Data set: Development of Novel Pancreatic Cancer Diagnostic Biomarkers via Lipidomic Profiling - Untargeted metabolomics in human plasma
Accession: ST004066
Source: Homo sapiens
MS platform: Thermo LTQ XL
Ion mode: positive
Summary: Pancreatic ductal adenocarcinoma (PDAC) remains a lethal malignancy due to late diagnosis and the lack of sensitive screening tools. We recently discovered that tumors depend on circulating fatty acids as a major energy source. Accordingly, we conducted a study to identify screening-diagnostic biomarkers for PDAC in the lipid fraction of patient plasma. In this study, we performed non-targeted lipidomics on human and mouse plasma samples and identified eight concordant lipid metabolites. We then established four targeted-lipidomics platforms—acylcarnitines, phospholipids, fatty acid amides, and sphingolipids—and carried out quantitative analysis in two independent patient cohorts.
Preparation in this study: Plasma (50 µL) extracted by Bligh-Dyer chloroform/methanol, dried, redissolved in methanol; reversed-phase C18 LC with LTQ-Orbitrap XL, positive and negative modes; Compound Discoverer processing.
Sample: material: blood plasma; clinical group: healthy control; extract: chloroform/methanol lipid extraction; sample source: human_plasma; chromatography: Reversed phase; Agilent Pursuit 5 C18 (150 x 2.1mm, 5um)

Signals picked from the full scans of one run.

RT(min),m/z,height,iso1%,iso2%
6.33,379.353,1.3e6,20,-
6.39,806.567,6.1e5,46,-
6.46,782.567,7.4e5,46,-
6.50,482.951,8.9e4,-,-
6.51,301.140,1.4e5,-,-
6.57,758.566,1.1e6,42,12
6.71,258.278,1.0e6,-,-
6.71,281.171,2.4e5,-,-
6.71,272.294,2.4e5,-,-
6.71,209.051,2.3e5,-,-
6.71,287.220,2.1e5,-,-
6.71,482.952,1.9e5,-,-
6.71,260.193,1.9e5,-,-
6.71,195.035,1.6e5,-,-
6.74,429.371,1.8e5,-,-
6.84,452.480,2.5e5,-,-
6.86,784.582,1.3e6,49,-
6.86,792.587,3.5e5,-,-
6.88,818.603,3.3e5,-,-
6.88,369.350,1.6e6,27,-
6.90,810.598,3.8e5,-,-
6.91,742.572,9.1e5,42,-
6.93,768.587,1.3e6,49,-
6.93,772.582,3.1e5,-,-
6.95,391.283,4.5e5,-,-
6.96,279.158,5.3e6,16,-
6.96,301.140,1.4e6,-,-
6.96,794.604,3.3e5,-,-
6.96,259.189,1.7e6,15,-
6.96,205.085,9.5e5,-,-
6.96,149.023,8.8e5,-,-
6.97,199.168,3.3e5,-,-
6.97,281.171,2.4e5,-,-
6.97,209.051,2.3e5,-,-
6.99,731.605,3.8e5,-,-
7.05,834.599,2.3e5,43,-
7.11,760.583,8.7e5,47,12
7.22,810.598,4.6e5,48,-
7.23,195.035,1.3e5,-,-
7.28,287.220,1.7e5,-,-
7.29,83.046,1.7e5,-,-
7.38,786.599,7.3e5,50,-
7.51,135.101,3.5e5,-,-
7.51,302.143,2.7e5,-,-
7.51,304.247,3.1e5,-,-
7.61,812.614,3.5e5,-,-
7.66,480.512,1.4e6,34,-
7.80,259.189,2.7e6,-,-
7.80,205.085,1.8e6,-,-
7.80,280.161,1.7e6,-,-
7.80,391.283,7.2e5,-,-
7.80,199.168,4.7e5,-,-
7.80,287.221,4.1e5,-,-
7.81,135.101,3.7e5,-,-
7.88,270.315,4.7e6,19,-
7.91,759.636,3.5e5,-,-
8.01,135.101,2.7e5,-,-
8.03,788.614,3.5e5,-,-
8.16,811.667,3.6e5,-,-
8.20,564.461,4.8e5,-,-
8.25,286.309,1.3e7,20,-
8.35,199.169,4.2e5,-,-
8.37,391.283,8.1e5,-,-
8.39,149.023,1.7e6,-,-
8.48,309.203,3.5e5,-,-
8.58,122.125,4.6e5,-,-
8.59,647.457,6.9e5,-,-
8.60,157.083,4.2e5,-,-
8.67,509.547,7.5e5,-,-
8.67,122.125,5.3e5,-,-
8.69,508.543,2.0e6,-,-
8.87,301.140,6.3e6,17,-
8.87,157.083,5.1e5,-,-
8.88,281.171,1.2e6,-,-
8.90,309.203,5.3e5,-,-
8.93,463.447,5.9e6,30,-
9.06,813.683,6.2e5,56,-
9.06,787.667,3.8e5,-,-
9.14,135.101,2.8e5,-,-
9.19,287.313,5.8e5,-,-
9.32,287.295,5.7e5,-,-
9.42,122.125,4.3e5,-,-
9.47,287.295,5.8e5,-,-
9.64,287.293,4.8e5,-,-
9.70,199.169,4.2e5,-,-
9.86,287.296,6.9e5,-,-
9.92,287.313,6.7e5,-,-
9.99,536.574,8.3e5,-,-
10.05,149.023,1.7e6,-,-
10.10,287.296,6.3e5,-,-
10.17,122.125,4.0e5,-,-
10.19,83.046,3.9e5,-,-
10.24,287.294,5.7e5,-,-
10.32,287.313,5.5e5,-,-
10.34,258.278,2.0e6,-,-
10.39,83.046,4.7e5,-,-
10.43,122.125,4.6e5,-,-
10.65,83.046,5.2e5,-,-
10.69,304.248,3.8e5,-,-
10.77,287.294,5.5e5,-,-
10.80,413.265,4.2e5,-,-
11.11,287.294,5.3e5,-,-
11.16,413.265,4.2e5,-,-
11.23,185.092,3.5e5,-,-
11.42,287.296,6.1e5,-,-
11.51,287.295,6.0e5,-,-
11.56,185.092,4.0e5,-,-
11.76,304.248,3.6e5,-,-
11.92,287.293,5.2e5,-,-
11.92,413.265,4.2e5,-,-
12.07,304.248,3.3e5,-,-
12.27,122.125,4.9e5,-,-
12.28,287.221,3.7e5,-,-
13.19,533.525,1.7e6,31,-
13.19,185.092,4.9e5,-,-
13.20,309.203,7.8e5,-,-
13.20,304.248,3.7e5,-,-
13.57,304.247,3.5e5,-,-
13.73,304.248,3.0e5,-,-
13.83,438.503,3.7e5,-,-
13.89,304.247,3.8e5,-,-
13.99,260.192,3.0e5,-,-
14.31,325.310,2.9e5,-,-
14.39,304.247,3.6e5,-,-
14.51,413.265,4.6e5,-,-
14.59,304.247,3.9e5,-,-
14.63,122.125,4.7e5,-,-
14.63,279.158,1.0e7,17,-
14.63,391.283,8.3e5,-,-
14.63,287.221,4.6e5,-,-
14.84,325.309,3.4e5,-,-
14.97,135.101,3.4e5,-,-
15.08,325.310,3.5e5,-,-
15.18,260.193,3.3e5,-,-
15.47,369.350,7.3e5,-,-
15.71,260.192,3.1e5,-,-
16.03,413.265,5.2e5,-,-
16.03,304.247,4.0e5,-,-
16.04,301.140,1.0e7,18,-
16.04,281.171,1.8e6,-,-
16.04,199.169,4.4e5,-,-
16.09,209.051,8.5e5,-,-
16.84,466.533,7.5e5,-,-
17.28,195.035,5.4e5,-,-
17.52,83.046,4.5e6,-,-
17.52,90.976,2.6e6,-,-
17.52,226.951,2.4e6,-,-
17.52,158.963,2.3e6,-,-
17.52,118.122,5.9e5,-,-
17.53,157.083,9.2e5,-,-
17.56,104.115,7.7e5,-,-
17.66,191.022,4.8e6,-,-
17.67,189.097,3.1e7,10,15
17.67,205.074,2.7e7,8,-
17.67,145.017,2.2e7,-,-
17.67,129.039,6.9e6,-,-
17.67,161.065,6.5e6,-,-
17.67,177.043,2.6e6,-,-
17.67,274.974,1.6e6,-,-
17.67,303.077,1.6e6,-,-
17.67,147.050,1.5e6,-,-
17.83,121.122,3.3e7,-,-
17.99,316.308,8.7e5,-,-
18.16,121.122,4.0e7,-,-
18.37,191.022,5.3e5,-,-
18.42,62.068,5.1e5,-,-
18.46,121.122,4.0e7,-,-
18.58,191.022,4.9e5,-,-
18.59,121.122,4.2e7,-,-
18.74,62.068,5.2e5,-,-
18.96,121.122,4.4e7,-,-
19.04,121.122,3.8e7,-,-
19.10,121.122,4.0e7,-,-
19.20,121.122,4.8e7,-,-
19.54,121.122,4.4e7,-,-
19.63,302.143,5.4e5,-,-
